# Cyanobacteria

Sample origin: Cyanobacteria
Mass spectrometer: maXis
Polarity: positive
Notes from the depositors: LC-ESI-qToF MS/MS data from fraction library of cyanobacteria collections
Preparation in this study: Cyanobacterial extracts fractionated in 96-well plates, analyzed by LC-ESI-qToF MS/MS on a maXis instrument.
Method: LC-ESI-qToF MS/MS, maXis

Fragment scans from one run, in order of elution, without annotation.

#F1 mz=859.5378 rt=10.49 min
**+++ >30%** 441.2952 / 859.5319
**++ 5-30%** 158.9630 / 226.9530 / 227.9588 / 244.9783 / 320.8670 / 421.0924 / 423.1287 / 430.9221 / 431.3312 / 442.3003 / 457.2792 / 465.2166 / 522.5978 / 557.1334 / 771.5259 / 855.6097

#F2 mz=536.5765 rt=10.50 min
**+++ >30%** 536.5769
**++ 5-30%** 140.1086 / 158.1661 / 158.9629 / 265.9612 / 282.3158 / 284.2907 / 298.9796 / 318.7993 / 334.9433 / 394.2216 / 397.2940 / 406.2858 / 490.3416 / 508.5501 / 534.3372 / 534.5857 / 534.6521

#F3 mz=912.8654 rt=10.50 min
**+++ >30%** 494.5661 / 495.5694
**++ 5-30%** 132.9857 / 158.9605 / 226.9491 / 243.9355 / 350.2148 / 362.9164 / 441.2417 / 496.5695 / 498.1598 / 504.8631 / 599.4249 / 646.7607 / 853.2424 / 909.5880 / 909.8204 / 911.0515

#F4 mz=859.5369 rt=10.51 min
**+++ >30%** 441.2962
**++ 5-30%** 211.2454 / 226.9531 / 228.9637 / 243.9360 / 284.2913 / 295.9486 / 315.1570 / 354.3796 / 427.2903 / 434.8894 / 442.3018 / 448.3226 / 522.5921 / 578.7943 / 592.8156 / 660.8108 / 859.5411

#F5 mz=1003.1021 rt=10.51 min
**+++ >30%** 494.5644 / 495.5681
**++ 5-30%** 158.9697 / 265.9614 / 270.9779 / 325.9962 / 333.9460 / 373.0988 / 389.8318 / 391.9055 / 430.9211 / 456.8509 / 459.8963 / 496.5735 / 506.8460 / 523.1456 / 771.9465 / 964.7991

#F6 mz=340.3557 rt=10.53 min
**+++ >30%** 340.3578
**++ 5-30%** 88.0743 / 160.1244 / 180.1781 / 190.9042 / 219.1158 / 239.2371 / 268.2686 / 285.2921 / 326.1830 / 338.1342
**+ <5%** 272.9799 / 273.0457 / 299.1584 / 338.3452

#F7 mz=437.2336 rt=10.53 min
**+++ >30%** 437.2346
**++ 5-30%** 137.1373 / 141.9592 / 177.1270 / 207.1320 / 214.2498 / 232.9986 / 235.1330 / 239.1633 / 264.2353 / 271.2662 / 300.9718 / 315.1743 / 320.8573 / 371.1559 / 419.2159 / 434.2789 / 435.3881

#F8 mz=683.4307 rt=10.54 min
**+++ >30%** 683.4355
**++ 5-30%** 150.1286 / 201.0618 / 242.9516 / 265.9560 / 325.0697 / 377.0147 / 415.2969 / 431.9268 / 457.2581 / 487.3009 / 505.7442 / 515.8874 / 554.3653 / 601.2972 / 613.3699 / 646.3860 / 680.3947

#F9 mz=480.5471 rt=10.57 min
**+++ >30%** 441.2959 / 480.5493
**++ 5-30%** 144.0725 / 163.1123 / 413.2347 / 442.2992 / 477.3787
**+ <5%** 127.1144 / 169.0135 / 226.2581 / 232.1212 / 244.1347 / 265.9590 / 311.1976 / 391.1961 / 463.3594 / 478.2330 / 478.4097

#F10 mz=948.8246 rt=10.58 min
**+++ >30%** 441.2956 / 442.2973
**++ 5-30%** 158.9671 / 188.9977 / 200.9510 / 217.1580 / 226.9530 / 265.9524 / 269.9564 / 336.9185 / 443.3021 / 469.9295 / 471.1936 / 494.5559 / 510.5552 / 528.9146 / 811.8751 / 879.8210

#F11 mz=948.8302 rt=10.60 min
**+++ >30%** 441.2950 / 442.3008
**++ 5-30%** 158.9660 / 226.9502 / 243.9449 / 265.9618 / 300.9852 / 404.9152 / 430.9109 / 438.4984 / 443.3484 / 444.2981 / 495.5635 / 530.5220 / 542.9990 / 822.7875 / 907.2093 / 945.5269

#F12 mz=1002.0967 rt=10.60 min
**+++ >30%** 494.5647 / 495.5671
**++ 5-30%** 129.9914 / 226.9518 / 362.9278 / 430.9151 / 456.8257 / 465.2117 / 494.4169 / 496.5637 / 498.8966 / 524.8135 / 559.3098 / 595.8574 / 702.8749 / 796.6018 / 931.3943 / 956.2299

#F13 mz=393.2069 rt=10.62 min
**+++ >30%** 393.2089
**++ 5-30%** 149.0255 / 158.9595 / 184.8835 / 185.1298 / 189.0881 / 226.9532 / 240.9071 / 282.3214 / 282.8433 / 289.9227 / 313.1669 / 327.1252 / 331.1982 / 349.1575 / 375.3662 / 391.2517

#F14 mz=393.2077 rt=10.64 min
**+++ >30%** 393.2073
**++ 5-30%** 121.0647 / 158.9630 / 191.0912 / 226.9539 / 306.9014 / 390.2614 / 391.2225 / 391.2751
**+ <5%** 249.1608 / 256.9648 / 313.2093 / 381.1997 / 391.1570

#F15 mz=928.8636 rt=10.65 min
**+++ >30%** 494.5668 / 510.5591 / 511.5608
**++ 5-30%** 158.9568 / 226.9503 / 230.9827 / 271.1317 / 281.9404 / 294.9461 / 311.2926 / 331.2672 / 399.2400 / 441.2958 / 495.5641 / 508.5601 / 512.3854 / 669.1812 / 817.3116

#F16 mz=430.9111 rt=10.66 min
**+++ >30%** 226.9517
**++ 5-30%** 90.9911 / 120.1050 / 158.9648 / 320.8650 / 362.9278 / 428.3470 / 429.1713 / 429.2737 / 429.3138
**+ <5%** 151.1298 / 184.8858 / 343.0588 / 390.3811 / 392.3773 / 415.2500 / 428.2745 / 429.2565

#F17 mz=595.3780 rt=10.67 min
**+++ >30%** 595.3827
**++ 5-30%** 155.0326 / 158.9685 / 164.9192 / 173.0788 / 184.8881 / 204.0808 / 226.9506 / 321.8618 / 355.3425 / 388.8490 / 441.2993 / 456.8315 / 471.2058 / 494.3987 / 509.2690 / 593.4335 / 593.5127

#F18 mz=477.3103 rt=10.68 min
**+++ >30%** 138.9586 / 201.0810 / 203.0586 / 254.1391 / 284.3442 / 313.8535 / 323.9145 / 337.1460 / 420.2791 / 429.3197 / 441.2919 / 474.1048 / 475.1044 / 475.3186 / 475.8028 / 477.3162
**++ 5-30%** 177.0921 / 431.3510

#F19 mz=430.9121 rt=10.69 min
**+++ >30%** 226.9501
**++ 5-30%** 120.9944 / 158.9616 / 172.1089 / 184.9102 / 227.9525 / 232.1331 / 252.8744 / 309.1853 / 317.1235 / 345.1670 / 352.2019 / 362.9689 / 363.9364 / 415.2555 / 416.2576 / 429.2003 / 429.3191

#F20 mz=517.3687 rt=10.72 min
**+++ >30%** 441.2990 / 515.3713 / 517.3718
**++ 5-30%** 121.0122 / 226.9491 / 243.9406 / 262.2494 / 296.3355 / 303.1162 / 311.9275 / 317.8936 / 395.2218 / 401.3145 / 429.2258 / 442.3006 / 457.3388 / 477.3084 / 515.3208

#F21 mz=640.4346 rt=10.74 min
**+++ >30%** 158.9647 / 226.9528 / 283.2645 / 637.3870 / 640.4333
**++ 5-30%** 120.9928 / 131.1676 / 215.1893 / 266.9702 / 284.2617 / 367.1991 / 488.8277 / 569.3325 / 573.4118 / 637.9611 / 638.4728 / 638.5993 / 638.6709

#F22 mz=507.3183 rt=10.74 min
**+++ >30%** 282.3155 / 441.2972
**++ 5-30%** 155.0705 / 185.1530 / 226.9419 / 251.0310 / 254.2836 / 256.2621 / 265.1069 / 265.9566 / 275.1023 / 285.3129 / 355.7306 / 437.2316 / 438.2668 / 442.2983 / 492.5583 / 497.5169

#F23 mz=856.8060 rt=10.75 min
**+++ >30%** 438.5024 / 441.2982 / 442.3028
**++ 5-30%** 226.9506 / 439.5054
**+ <5%** 149.0215 / 228.0976 / 243.9820 / 315.1589 / 430.9026 / 440.5111 / 443.3021 / 494.5658 / 495.5735 / 568.3712 / 634.8973 / 702.8705 / 854.5739

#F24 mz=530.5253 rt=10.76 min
**+++ >30%** 530.5286
**++ 5-30%** 147.0847 / 158.9689 / 220.8734 / 226.9525 / 302.9863 / 351.8759 / 352.1075 / 362.9293 / 363.9885 / 407.2151 / 465.2750 / 469.7983 / 527.3021 / 527.3400 / 527.5613 / 528.4197 / 528.5197

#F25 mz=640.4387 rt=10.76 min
**+++ >30%** 640.4449
**++ 5-30%** 158.9613 / 163.0524 / 174.1055 / 214.1548 / 226.9520 / 227.0925 / 232.8905 / 283.2642 / 330.2447 / 362.9375 / 469.9315 / 569.3075 / 571.0427 / 573.4708 / 614.5791 / 638.0525 / 638.5100

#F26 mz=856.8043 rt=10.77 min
**+++ >30%** 441.2990
**++ 5-30%** 226.9532 / 315.1582 / 362.9246 / 438.5061 / 439.5087 / 442.3014
**+ <5%** 158.9654 / 252.8830 / 315.2396 / 430.9139 / 434.1656 / 442.0010 / 454.4984 / 476.8947 / 494.5651 / 590.4570 / 720.8656

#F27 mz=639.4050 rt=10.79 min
**+++ >30%** 639.4108
**++ 5-30%** 108.0792 / 120.9688 / 151.0744 / 217.1032 / 226.9498 / 250.2625 / 258.1124 / 311.3000 / 349.9254 / 427.2917 / 430.9195 / 460.8501 / 473.2802 / 569.3193 / 597.4160 / 636.9910 / 637.3533

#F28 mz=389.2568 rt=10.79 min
**+++ >30%** 389.2582
**++ 5-30%** 222.1348 / 255.1283 / 358.7894 / 359.2085 / 374.2376 / 375.2423 / 379.9742 / 387.1991
**+ <5%** 149.0193 / 252.8722 / 317.0827 / 333.1921 / 371.2318 / 372.2241 / 373.2267 / 373.3115 / 387.1730

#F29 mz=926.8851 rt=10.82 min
**+++ >30%** 494.5656 / 495.5662 / 510.5575
**++ 5-30%** 156.0382 / 158.9670 / 226.9536 / 239.9734 / 243.3054 / 243.9422 / 313.2094 / 362.9249 / 388.2693 / 388.9010 / 389.2604 / 390.2562 / 438.5225 / 496.5664 / 511.5644

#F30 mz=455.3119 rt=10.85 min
**+++ >30%** 455.3128
**++ 5-30%** 453.2832
**+ <5%** 113.0938 / 122.1028 / 171.0040 / 182.1202 / 289.0865 / 315.1108 / 320.9564 / 389.2191 / 409.1188 / 415.3273 / 419.2446 / 434.0343 / 442.1787 / 453.2216 / 453.3310 / 453.7878

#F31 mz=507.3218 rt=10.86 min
**+++ >30%** 102.0900 / 254.2852 / 256.2616 / 282.3152 / 306.8911 / 437.2341 / 441.2982 / 442.3059 / 492.5451 / 504.2855 / 505.3267
**++ 5-30%** 188.0988 / 194.1296 / 242.2851 / 258.2771 / 296.3219 / 297.8175 / 434.2546

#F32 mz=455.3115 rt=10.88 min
**+++ >30%** 455.3123
**+ <5%** 226.2537 / 236.9066 / 258.2780 / 270.3264 / 301.0515 / 310.3736 / 313.1039 / 315.1567 / 320.8638 / 329.1663 / 385.1153 / 387.2977 / 388.8424 / 446.2309 / 451.2267 / 452.4932 / 453.3050

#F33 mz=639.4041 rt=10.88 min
**+++ >30%** 639.4053
**++ 5-30%** 129.9917 / 145.9541 / 226.9509 / 265.9608 / 272.7007 / 278.2966 / 283.2588 / 336.9264 / 362.9214 / 402.8034 / 455.3156 / 507.1342 / 552.9374 / 569.3087 / 569.3958 / 573.2823 / 635.4982

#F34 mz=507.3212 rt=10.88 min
**+++ >30%** 254.2852 / 258.2716 / 282.3155 / 371.1728 / 437.2286 / 441.2998 / 442.3000 / 504.5103
**++ 5-30%** 171.0550 / 179.1060 / 256.2587 / 285.2957 / 286.3088 / 421.2235 / 439.1458 / 451.2563 / 465.3845 / 492.5480

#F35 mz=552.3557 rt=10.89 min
**+++ >30%** 122.0993 / 239.1259 / 263.1601 / 282.3083 / 320.2830 / 481.2699 / 482.2597 / 492.5508 / 508.5502 / 509.5404 / 550.3513 / 550.6300 / 552.3574
**++ 5-30%** 107.9657 / 133.0822 / 137.1188 / 226.9488 / 254.2843

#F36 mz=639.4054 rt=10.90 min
**+++ >30%** 639.4078
**++ 5-30%** 90.9798 / 108.0841 / 173.1472 / 177.1030 / 199.0928 / 216.9205 / 281.2622 / 283.2629 / 300.9631 / 430.9095 / 503.3790 / 566.8664 / 569.3050 / 570.3089 / 573.3642 / 635.7783 / 637.4715

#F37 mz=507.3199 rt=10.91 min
**+++ >30%** 507.3262
**++ 5-30%** 121.1063 / 139.0738 / 171.0064 / 226.9490 / 238.9508 / 242.2787 / 254.2858 / 256.2677 / 282.3135 / 437.2319 / 441.2935 / 441.3395 / 442.2908 / 492.5504 / 504.8286 / 505.2950 / 505.3727

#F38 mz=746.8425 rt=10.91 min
**+++ >30%** 709.3801 / 710.3828
**++ 5-30%** 711.3789
**+ <5%** 693.3491 / 746.8373

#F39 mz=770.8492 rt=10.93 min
**+++ >30%** 158.9649 / 226.9515 / 498.9040
**++ 5-30%** 165.0216 / 228.9542 / 362.9247 / 363.9442 / 372.1723 / 430.9127 / 441.2991 / 458.3475 / 494.5683 / 504.2452 / 566.8843 / 631.4694 / 634.8708 / 706.9683 / 707.4447

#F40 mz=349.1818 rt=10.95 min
**+++ >30%** 349.1839
**++ 5-30%** 121.1105 / 123.0478 / 211.2045 / 215.1243 / 265.9620 / 272.9828 / 291.1130 / 304.1805 / 347.2612
**+ <5%** 218.1683 / 347.1415

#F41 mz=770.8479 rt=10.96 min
**+++ >30%** 226.9501 / 362.9258 / 498.8907 / 634.8781
**++ 5-30%** 227.9565 / 242.9264 / 265.9638 / 294.9328 / 430.9141 / 499.9106 / 565.0052 / 566.8918 / 597.4329 / 657.3811 / 702.8760 / 766.5537 / 768.5481 / 770.8562

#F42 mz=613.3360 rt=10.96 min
**+++ >30%** 613.3391
**++ 5-30%** 106.9566 / 108.0811 / 158.9728 / 195.1232 / 223.0612 / 226.9496 / 245.1151 / 258.8983 / 270.9839 / 282.9501 / 311.0745 / 430.9298 / 434.9135 / 489.3188 / 610.6340 / 611.3622 / 611.4289

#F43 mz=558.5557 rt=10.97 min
**+++ >30%** 558.5578
**++ 5-30%** 158.9645 / 216.9240 / 218.1157 / 226.9495 / 232.9837 / 242.9303 / 294.9364 / 353.8935 / 357.1545 / 372.2272 / 391.1144 / 420.9258 / 472.2192 / 488.8890 / 516.5122 / 555.8949 / 556.4206

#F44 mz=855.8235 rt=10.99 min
**+++ >30%** 438.5031 / 441.2986
**++ 5-30%** 120.9905 / 226.9516 / 242.9289 / 270.9848 / 325.0630 / 362.9264 / 422.2497 / 425.2651 / 439.5047 / 440.5258 / 442.3005 / 494.5612 / 495.5695 / 515.0071 / 789.5461 / 790.5644

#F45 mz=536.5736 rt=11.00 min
**+++ >30%** 536.5790
**++ 5-30%** 265.9641 / 284.2971 / 285.3035 / 533.3012
**+ <5%** 122.0987 / 226.9589 / 261.1405 / 266.9678 / 271.3193 / 401.9326 / 455.3152 / 456.3171 / 492.5595 / 520.5481 / 522.4232 / 533.5735 / 534.3719

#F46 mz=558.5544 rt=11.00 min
**+++ >30%** 558.5613
**++ 5-30%** 184.8867 / 265.9664 / 283.1756 / 359.2642 / 362.9327 / 372.1738 / 455.3214 / 456.3150 / 491.4275 / 495.5790 / 513.8069 / 516.5101 / 537.5657 / 555.3747 / 555.4357 / 556.4352 / 556.6136

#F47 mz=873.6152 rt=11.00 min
**+++ >30%** 226.9498 / 438.5032 / 441.2978 / 442.3007 / 455.3131
**++ 5-30%** 265.9646 / 364.3787 / 430.9181 / 439.5120 / 440.5156 / 454.4976 / 456.3144 / 494.5667 / 566.8928 / 601.1817 / 831.3010 / 832.2768 / 871.6225

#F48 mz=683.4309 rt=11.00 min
**+++ >30%** 683.4347
**++ 5-30%** 129.0090 / 150.1274 / 158.9659 / 163.1459 / 219.1724 / 226.9483 / 255.0676 / 269.2253 / 335.2136 / 362.9305 / 365.8161 / 455.3218 / 595.5004 / 595.9084 / 680.4744 / 680.5417 / 680.9885

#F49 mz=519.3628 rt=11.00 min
**+++ >30%** 517.3782 / 519.3682
**++ 5-30%** 157.0845 / 184.8895 / 270.2811 / 270.3142 / 295.2000 / 296.7819 / 331.1377 / 363.9191 / 441.2971 / 455.3129 / 474.4539 / 477.3542 / 485.3140 / 501.3911 / 504.7032 / 517.2955

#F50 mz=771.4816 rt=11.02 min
**+++ >30%** 226.9514 / 430.9141 / 771.4859
**++ 5-30%** 123.1008 / 158.9647 / 256.2598 / 265.9611 / 282.8931 / 362.9217 / 494.5664 / 495.5718 / 498.9019 / 499.9112 / 500.9477 / 566.8952 / 634.8846 / 768.9764 / 769.6848

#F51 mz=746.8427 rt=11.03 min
**+++ >30%** 709.3791 / 710.3826
**++ 5-30%** 693.3477 / 711.3764
**+ <5%** 226.9490 / 746.8514

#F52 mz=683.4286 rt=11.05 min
**+++ >30%** 683.4295
**++ 5-30%** 119.0907 / 139.0735 / 150.1316 / 158.9650 / 200.1000 / 226.9519 / 239.9943 / 259.9204 / 267.0101 / 269.0247 / 471.2661 / 613.3389 / 623.6162 / 681.3212 / 681.4092 / 681.4560 / 681.5928

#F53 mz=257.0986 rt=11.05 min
**+++ >30%** 257.0979
**++ 5-30%** 156.9490 / 187.0679 / 189.0876 / 195.0201 / 197.1046 / 214.1414

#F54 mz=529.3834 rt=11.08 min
**+++ >30%** 529.3844
**++ 5-30%** 108.0813 / 158.9627 / 226.9506 / 257.0729 / 265.9588 / 325.2414 / 393.8890 / 403.1740 / 404.2577 / 455.3038 / 496.8227 / 525.8428 / 526.2834 / 526.3890 / 526.8336 / 527.3737 / 527.4396

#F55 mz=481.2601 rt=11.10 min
**+++ >30%** 441.2945 / 481.2599
**++ 5-30%** 98.9853 / 108.0482 / 172.0019 / 188.0985 / 211.1084 / 284.3076 / 307.2707 / 312.0863 / 323.2285 / 409.2590 / 433.3170 / 442.3040 / 443.3099 / 446.1164 / 478.3352 / 479.3054

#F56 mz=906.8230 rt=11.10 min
**+++ >30%** 226.9515 / 494.5679
**++ 5-30%** 135.0082 / 178.1081 / 216.9233 / 307.9549 / 368.3809 / 430.9056 / 441.2974 / 455.3231 / 485.3546 / 495.5704 / 634.8735 / 635.8652 / 673.8942 / 903.5679 / 904.5610 / 904.7473

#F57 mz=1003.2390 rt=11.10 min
**+++ >30%** 226.9510 / 494.5666 / 495.5678 / 1003.2416
**++ 5-30%** 158.9667 / 265.9635 / 299.2062 / 362.9412 / 388.8572 / 401.9485 / 415.0490 / 430.9071 / 437.1993 / 472.8018 / 484.1334 / 498.9024 / 634.8749 / 867.8189

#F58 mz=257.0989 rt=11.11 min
**+++ >30%** 257.0976
**++ 5-30%** 189.0824 / 196.1393 / 196.1700 / 197.1077 / 219.1243 / 224.2000 / 239.1414 / 255.1143 / 255.1842 / 255.2383

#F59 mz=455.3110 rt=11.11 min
**+++ >30%** 455.3105
**++ 5-30%** 233.0892 / 345.2135 / 452.5168 / 453.5197
**+ <5%** 127.0065 / 143.1040 / 184.8830 / 321.8723 / 329.1831 / 345.2702 / 353.4090 / 362.8093 / 413.2500 / 419.7609 / 452.2688 / 453.2003 / 453.2750

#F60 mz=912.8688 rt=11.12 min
**+++ >30%** 494.5644 / 495.5650
**++ 5-30%** 226.9486 / 362.9382 / 496.5750
**+ <5%** 265.9603 / 267.9615 / 270.3191 / 270.9685 / 294.8975 / 490.8778 / 493.0894 / 497.5676 / 499.3760 / 507.1312 / 845.6145 / 889.5510 / 910.6171

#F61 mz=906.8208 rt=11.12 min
**+++ >30%** 226.9507 / 494.5618
**++ 5-30%** 158.9611 / 227.9650 / 265.9584 / 294.9342 / 362.9240 / 430.9082 / 442.2995 / 495.5619 / 551.8221 / 566.8885 / 634.8723 / 770.8470 / 838.8243 / 843.4836 / 903.5593 / 904.5575

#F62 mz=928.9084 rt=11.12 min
**+++ >30%** 494.5639 / 495.5666
**++ 5-30%** 226.9529 / 243.9391 / 496.5714 / 510.5585
**+ <5%** 217.0490 / 235.7889 / 295.1231 / 309.2760 / 320.8687 / 371.2086 / 373.0361 / 388.8490 / 455.3181 / 485.9078 / 795.8818 / 925.6432

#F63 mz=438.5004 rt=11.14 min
**+++ >30%** 438.5020
**++ 5-30%** 371.1665
**+ <5%** 151.1105 / 242.2944 / 261.9174 / 268.2978 / 284.2978 / 300.9647 / 313.6919 / 315.1529 / 321.1308 / 322.8601 / 390.8578 / 399.1927 / 421.3700 / 435.2875 / 435.7527 / 436.3511

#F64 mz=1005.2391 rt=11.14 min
**+++ >30%** 1003.2422 / 1005.2430
**++ 5-30%** 226.9509 / 328.1306 / 360.0292 / 378.8213 / 420.8921 / 430.9167 / 445.1252 / 464.2210 / 469.3250 / 494.5629 / 495.5739 / 515.9730 / 612.2734 / 702.8647 / 976.3307 / 986.3748

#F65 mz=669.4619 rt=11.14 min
**+++ >30%** 667.3998 / 669.4624
**++ 5-30%** 136.1122 / 199.1304 / 226.9509 / 283.2669 / 294.9392 / 311.2906 / 312.2906 / 362.9282 / 401.9442 / 430.9134 / 469.9201 / 533.4926 / 601.3408 / 666.2084 / 666.7068 / 666.9830

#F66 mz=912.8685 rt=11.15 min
**+++ >30%** 494.5633 / 495.5676
**++ 5-30%** 158.9604 / 226.9502 / 265.9609 / 362.9293 / 496.5708
**+ <5%** 256.2283 / 261.0742 / 273.1376 / 335.0959 / 395.2928 / 430.9090 / 440.1759 / 478.3619 / 638.5565 / 640.9123 / 699.4115

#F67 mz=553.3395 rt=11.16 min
**+++ >30%** 497.2788 / 498.2803
**++ 5-30%** 441.2135 / 499.2829 / 550.6271 / 551.3533
**+ <5%** 385.1534 / 442.2250 / 487.5423 / 493.5666 / 497.0907 / 500.2793 / 538.3348 / 551.4329 / 551.6257

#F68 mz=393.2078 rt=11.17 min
**+++ >30%** 393.2078
**++ 5-30%** 123.9437 / 151.0248 / 158.9640 / 226.9485 / 322.2981
**+ <5%** 171.0611 / 322.9702 / 323.2635 / 390.2560 / 390.2835 / 390.3189 / 391.2021

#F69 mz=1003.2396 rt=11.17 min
**+++ >30%** 1003.2418
**++ 5-30%** 223.0633 / 226.9498 / 265.9525 / 285.0078 / 355.0652 / 356.0689 / 357.1649 / 372.1066 / 429.0836 / 430.0811 / 494.5649 / 495.5613 / 524.8307 / 553.3298 / 566.8807 / 702.8715 / 957.2526

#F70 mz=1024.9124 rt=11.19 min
**+++ >30%** 494.5652 / 495.5693
**++ 5-30%** 226.9540 / 265.9592 / 362.9232 / 378.8990 / 430.9184 / 467.1130 / 496.5681 / 536.7755 / 542.1174 / 719.8548 / 1020.2114 / 1021.2281 / 1022.2257 / 1023.2200 / 1024.9165
**+ <5%** 583.8758

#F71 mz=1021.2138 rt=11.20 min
**+++ >30%** 494.5656 / 1021.2232
**++ 5-30%** 159.9632 / 173.0688 / 226.9541 / 339.0314 / 362.9260 / 459.3329 / 495.5723 / 541.1154 / 543.2178 / 599.3905 / 658.2754 / 820.9458 / 855.8353 / 882.7995 / 954.4289 / 1019.2284

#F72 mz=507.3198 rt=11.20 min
**+++ >30%** 441.2970 / 469.3268 / 507.3263
**++ 5-30%** 129.9893 / 201.1041 / 254.2862 / 282.3349 / 352.4193 / 394.2017 / 417.2297 / 437.2313 / 442.2706 / 470.3260 / 475.3070 / 492.5463 / 505.2500 / 505.3498 / 505.4293

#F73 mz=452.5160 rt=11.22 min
**+++ >30%** 452.5190
**++ 5-30%** 181.9433 / 184.8947 / 228.2645 / 314.8817 / 329.1630 / 350.2712 / 368.0995 / 371.1606 / 372.1697 / 382.2854 / 383.1692 / 383.2978 / 394.2104 / 419.3756 / 449.2044 / 449.2578 / 450.5069

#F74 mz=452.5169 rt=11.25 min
**+++ >30%** 452.5201
**++ 5-30%** 135.0061 / 141.1327 / 161.1459 / 182.8944 / 228.2654 / 242.2850 / 275.1709 / 318.9839 / 392.2204 / 400.8878 / 413.2571 / 438.8408 / 449.1317 / 449.2160 / 450.2863 / 450.3576 / 450.4063
